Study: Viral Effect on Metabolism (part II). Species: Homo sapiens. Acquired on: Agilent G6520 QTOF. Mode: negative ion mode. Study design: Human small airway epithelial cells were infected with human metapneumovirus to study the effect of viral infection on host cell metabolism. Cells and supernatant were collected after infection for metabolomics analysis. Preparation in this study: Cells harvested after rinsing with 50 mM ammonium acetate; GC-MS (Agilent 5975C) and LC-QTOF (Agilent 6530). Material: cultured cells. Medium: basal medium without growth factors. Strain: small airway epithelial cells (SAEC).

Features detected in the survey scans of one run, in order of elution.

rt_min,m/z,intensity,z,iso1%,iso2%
19.24,196.061,1.5e3,-,-,-
19.25,216.052,3.0e3,-,-,-
19.25,368.999,2.7e3,-,-,-
19.25,210.915,2.5e3,-,-,-
19.25,254.017,1.1e3,-,-,-
19.25,418.253,1.1e3,-,-,-
19.27,364.025,2.1e3,-,-,-
19.27,197.035,1.3e3,-,-,-
19.27,274.054,1.2e3,-,-,-
19.27,128.035,1.1e3,-,-,-
19.29,195.033,1.2e3,-,-,-
19.29,286.912,1.1e3,-,-,-
19.30,234.922,1.3e3,-,-,-
19.32,341.006,1.2e3,-,-,-
19.34,176.981,1.2e3,-,-,-
19.40,473.302,2.8e3,-,-,-
19.40,248.986,2.6e3,-,-,-
19.40,204.924,1.8e3,-,-,-
19.40,275.119,1.4e3,-,-,-
19.40,133.006,1.4e3,-,-,-
19.40,205.064,1.3e3,-,-,-
19.40,233.937,1.3e3,-,-,-
19.40,359.217,1.1e3,-,-,-
19.42,249.038,2.9e3,-,-,-
19.42,122.976,2.6e3,-,-,-
19.42,210.928,2.5e3,-,-,-
19.42,459.332,2.4e3,-,-,-
19.42,450.336,2.3e3,-,-,-
19.42,157.133,1.8e3,-,-,-
19.42,364.256,1.8e3,-,-,-
19.42,423.297,1.8e3,-,-,-
19.42,263.050,1.7e3,-,-,-
19.42,167.035,1.6e3,-,-,-
19.42,475.321,1.3e3,-,-,-
19.42,310.918,1.3e3,-,-,-
19.42,624.434,1.2e3,-,-,-
19.44,449.311,3.4e3,-,-,-
19.44,416.289,3.2e3,-,-,-
19.44,461.311,2.0e3,-,-,-
19.44,197.005,1.8e3,-,-,-
19.44,256.250,1.6e3,-,-,-
19.44,347.230,1.5e3,-,-,-
19.44,234.937,1.4e3,-,-,-
19.44,235.193,1.2e3,-,-,-
19.44,755.490,1.2e3,-,-,-
19.44,608.410,1.2e3,-,-,-
19.45,138.950,3.4e3,-,-,-
19.45,193.064,3.2e3,-,-,-
19.45,318.278,2.7e3,-,-,-
19.45,132.945,2.3e3,-,-,-
19.45,599.406,1.7e3,-,-,-
19.45,591.361,1.4e3,-,-,-
19.45,409.299,1.4e3,-,-,-
19.45,477.355,1.3e3,-,-,-
19.45,331.011,1.3e3,-,-,-
19.45,141.024,1.3e3,-,-,-
19.45,426.041,1.1e3,-,-,-
19.47,375.195,1.3e3,-,-,-
19.50,957.972,2.4e3,-,-,-
19.50,325.183,1.7e3,-,-,-
19.50,418.250,1.1e3,-,-,-
19.50,625.394,1.1e3,-,-,-
19.52,476.335,3.4e3,-,-,-
19.52,196.995,1.9e3,-,-,-
19.52,448.270,1.4e3,-,-,-
19.52,143.108,1.4e3,-,-,-
19.52,608.384,1.2e3,-,-,-
19.52,123.035,1.1e3,-,-,-
19.54,248.973,3.0e3,-,-,-
19.54,459.310,2.6e3,-,-,-
19.54,122.968,2.5e3,-,-,-
19.54,599.377,2.1e3,-,-,-
19.54,304.172,1.3e3,-,-,-
19.54,234.924,1.2e3,-,-,-
19.54,235.180,1.1e3,-,-,-
19.55,808.117,2.3e3,1,32,-
19.55,365.232,1.6e3,-,-,-
19.55,202.054,1.5e3,-,-,-
19.55,176.978,1.1e3,-,-,-
19.57,249.025,2.7e3,-,-,-
19.57,583.343,1.6e3,-,-,-
19.59,210.917,2.8e3,-,-,-
19.59,403.554,2.0e3,2,30,-
19.60,271.030,1.8e3,-,-,-
19.60,176.930,1.4e3,-,-,-
19.60,325.019,1.3e3,-,-,-
19.60,205.052,1.1e3,-,-,-
19.60,291.215,1.1e3,-,-,-
19.62,435.286,3.2e3,1,31,-
19.62,419.271,1.3e3,-,-,-
19.64,186.978,1.7e3,-,-,-
19.65,463.288,2.2e3,1,31,-
19.65,347.212,1.4e3,-,-,-
19.65,275.106,1.2e3,-,-,-
19.65,271.082,1.2e3,-,-,-
19.67,271.027,1.9e3,-,-,-
19.67,297.201,1.6e3,-,-,-
19.67,375.177,1.3e3,-,-,-
19.67,188.940,1.3e3,-,-,-
19.67,499.276,1.2e3,-,-,-
